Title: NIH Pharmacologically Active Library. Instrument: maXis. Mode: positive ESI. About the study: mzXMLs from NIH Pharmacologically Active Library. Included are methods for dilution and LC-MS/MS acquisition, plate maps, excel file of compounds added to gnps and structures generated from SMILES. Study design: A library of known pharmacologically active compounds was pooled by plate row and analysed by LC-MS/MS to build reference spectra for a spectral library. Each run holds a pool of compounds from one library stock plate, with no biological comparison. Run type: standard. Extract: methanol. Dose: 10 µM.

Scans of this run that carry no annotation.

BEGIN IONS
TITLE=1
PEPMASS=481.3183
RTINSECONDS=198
131.0486 541
131.0872 766
163.1158 524
173.0965 774
187.1116 999
213.1286 691
215.1080 508
371.2233 990
386.2253 891
418.2579 533
END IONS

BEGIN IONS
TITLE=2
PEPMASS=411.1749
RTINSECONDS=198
48.9208 76
110.0969 124
112.0476 77
112.1125 999
113.1145 127
223.8698 75
228.9428 80
239.0930 79
286.7449 89
321.1629 80
END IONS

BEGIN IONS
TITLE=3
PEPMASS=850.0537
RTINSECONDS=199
444.8984 159
463.1414 163
543.9578 163
549.2535 152
675.9909 173
676.7572 159
757.0876 149
807.9910 999
809.0001 291
809.9720 149
END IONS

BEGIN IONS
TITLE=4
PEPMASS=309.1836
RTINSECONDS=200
102.0889 304
115.0400 266
120.0586 999
120.8585 282
123.1182 434
145.0487 586
146.9949 304
149.0580 277
159.0625 337
202.1063 467
END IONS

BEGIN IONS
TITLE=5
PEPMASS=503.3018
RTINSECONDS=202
146.0216 102
318.9518 107
339.2260 104
400.0819 107
402.4381 88
424.7306 93
426.7999 86
431.9839 121
446.2260 104
503.2961 999
END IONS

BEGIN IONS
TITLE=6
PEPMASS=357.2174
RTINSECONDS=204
57.0226 282
123.1171 626
135.0928 706
143.0923 954
159.0606 429
166.1573 282
184.1282 278
202.1090 999
216.1206 858
217.1199 313
END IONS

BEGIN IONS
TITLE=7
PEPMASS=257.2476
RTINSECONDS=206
103.0542 32
105.0655 39
115.0528 32
117.0714 59
128.0623 31
129.0694 32
131.0868 108
162.1281 600
174.1280 65
242.1905 999
END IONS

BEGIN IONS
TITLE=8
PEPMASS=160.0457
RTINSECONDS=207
72.9116 302
117.0575 415
118.0675 239
119.0665 232
128.0493 331
132.1674 331
139.0510 999
140.0624 295
141.0572 253
145.0683 331
END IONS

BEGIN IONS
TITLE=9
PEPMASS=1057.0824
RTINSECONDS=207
136.0717 493
139.0481 335
547.5336 230
610.9152 270
682.7401 223
751.7139 368
852.9766 263
943.9752 999
944.9907 237
977.9858 237
END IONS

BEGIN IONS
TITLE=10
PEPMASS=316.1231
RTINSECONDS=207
80.8905 97
119.0817 103
156.1010 99
167.0742 580
168.9635 101
196.9927 108
219.0303 116
227.1214 127
242.1123 101
274.0226 999
END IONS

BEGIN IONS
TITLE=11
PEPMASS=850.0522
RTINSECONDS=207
134.9967 219
155.9816 270
216.9498 229
300.9814 199
345.9895 199
431.9590 240
441.0027 224
517.3049 265
808.0082 999
809.0212 229
END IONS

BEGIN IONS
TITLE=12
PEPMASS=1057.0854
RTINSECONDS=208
136.0733 822
615.4985 190
623.2502 194
654.2028 159
690.6569 151
708.7618 164
837.5844 142
944.0008 999
944.9821 207
1017.4637 267
END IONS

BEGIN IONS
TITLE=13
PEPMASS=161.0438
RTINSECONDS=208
81.8672 258
89.0448 298
89.9505 270
115.0528 247
119.0693 247
119.8888 247
127.0087 247
128.9337 320
139.0553 999
141.0668 511
END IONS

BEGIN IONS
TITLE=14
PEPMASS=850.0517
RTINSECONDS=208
239.0960 238
246.9173 222
431.9506 238
452.9355 238
506.7844 222
579.9473 238
583.9612 238
719.8524 285
807.9975 999
809.0168 449
END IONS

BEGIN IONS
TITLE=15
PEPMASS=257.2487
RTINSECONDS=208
112.1024 80
124.1228 87
146.0696 84
155.1524 79
156.9774 107
162.1269 901
174.1232 138
223.8250 79
226.1266 86
242.1895 999
END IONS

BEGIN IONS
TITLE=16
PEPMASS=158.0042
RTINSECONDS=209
45.9114 716
55.0707 671
90.0411 522
106.0643 850
128.0559 626
133.9811 731
134.9435 492
139.0528 999
151.9095 775
155.0459 656
END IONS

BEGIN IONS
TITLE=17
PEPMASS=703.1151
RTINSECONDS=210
133.9835 259
179.8352 278
246.0020 263
274.9504 447
364.9955 308
366.9934 492
382.0178 398
383.0090 422
384.0208 999
385.0032 308
END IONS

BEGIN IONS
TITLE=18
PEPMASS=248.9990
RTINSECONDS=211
132.0436 91
139.0524 93
166.0631 147
167.0719 999
168.0806 401
168.9681 137
193.1262 123
245.9893 98
247.0113 139
248.9974 141
END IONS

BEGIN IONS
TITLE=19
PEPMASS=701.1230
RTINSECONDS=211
195.0032 214
212.0268 270
214.0182 245
294.9568 189
319.0469 270
364.9924 301
382.0232 999
383.0215 179
384.0134 529
386.0143 263
END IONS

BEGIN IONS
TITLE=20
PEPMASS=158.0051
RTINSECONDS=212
115.0543 230
116.0648 178
117.0563 170
118.0635 135
133.0452 125
139.0551 999
140.0586 402
141.0532 185
141.0708 187
154.0686 131
END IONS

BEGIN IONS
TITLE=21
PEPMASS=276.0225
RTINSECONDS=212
118.0644 241
167.0732 999
168.0724 632
168.9629 241
194.0976 405
195.1061 314
227.0894 246
245.8678 261
246.0238 227
276.0186 502
END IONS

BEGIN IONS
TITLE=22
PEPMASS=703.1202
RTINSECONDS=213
126.1287 303
262.9385 279
274.9527 442
292.9633 369
364.9877 487
367.0009 320
382.0191 999
383.0202 383
384.0188 940
385.0238 400
END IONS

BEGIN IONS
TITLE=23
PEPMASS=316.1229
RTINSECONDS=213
118.0696 108
146.9563 104
150.1016 503
167.0733 583
171.0073 451
194.0927 177
245.9916 125
261.0692 147
273.9657 123
274.0230 999
END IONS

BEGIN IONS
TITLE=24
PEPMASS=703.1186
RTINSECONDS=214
241.0751 146
279.9609 139
292.9627 253
364.9998 165
366.9934 169
382.0215 999
383.0195 128
384.0202 695
385.0200 167
386.0209 130
END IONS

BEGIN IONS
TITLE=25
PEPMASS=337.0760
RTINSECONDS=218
129.1057 276
143.0904 292
167.0742 478
188.0761 303
189.0354 287
271.2123 282
274.0219 999
275.0344 298
276.0225 856
317.0922 276
END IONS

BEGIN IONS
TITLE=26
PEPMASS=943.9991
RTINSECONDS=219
226.9567 271
344.7619 264
524.5828 329
543.1931 297
584.7703 284
601.2535 271
603.7939 380
678.9808 264
732.0153 271
944.0051 999
END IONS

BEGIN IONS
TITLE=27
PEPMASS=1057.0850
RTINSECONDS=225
135.0499 185
136.0730 999
205.0543 180
740.6500 233
797.7717 172
823.1663 233
943.9850 475
945.0357 176
945.0569 233
1001.9315 176
END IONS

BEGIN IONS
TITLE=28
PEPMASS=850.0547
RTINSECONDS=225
46.0396 226
92.0236 241
136.0718 226
245.1473 246
460.8996 221
503.8584 241
607.5401 241
696.0024 226
807.9816 999
808.9970 336
END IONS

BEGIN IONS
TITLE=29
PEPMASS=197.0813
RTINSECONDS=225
67.8924 300
100.0718 244
120.9481 289
147.0358 377
156.9600 999
156.9774 422
171.1091 500
174.9681 366
176.9747 488
178.1177 377
END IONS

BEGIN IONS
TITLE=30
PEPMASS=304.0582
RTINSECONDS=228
86.9798 165
117.0682 369
118.0780 186
149.0605 172
199.0121 225
206.0818 155
216.9506 999
217.9524 317
258.0660 264
276.0883 162
END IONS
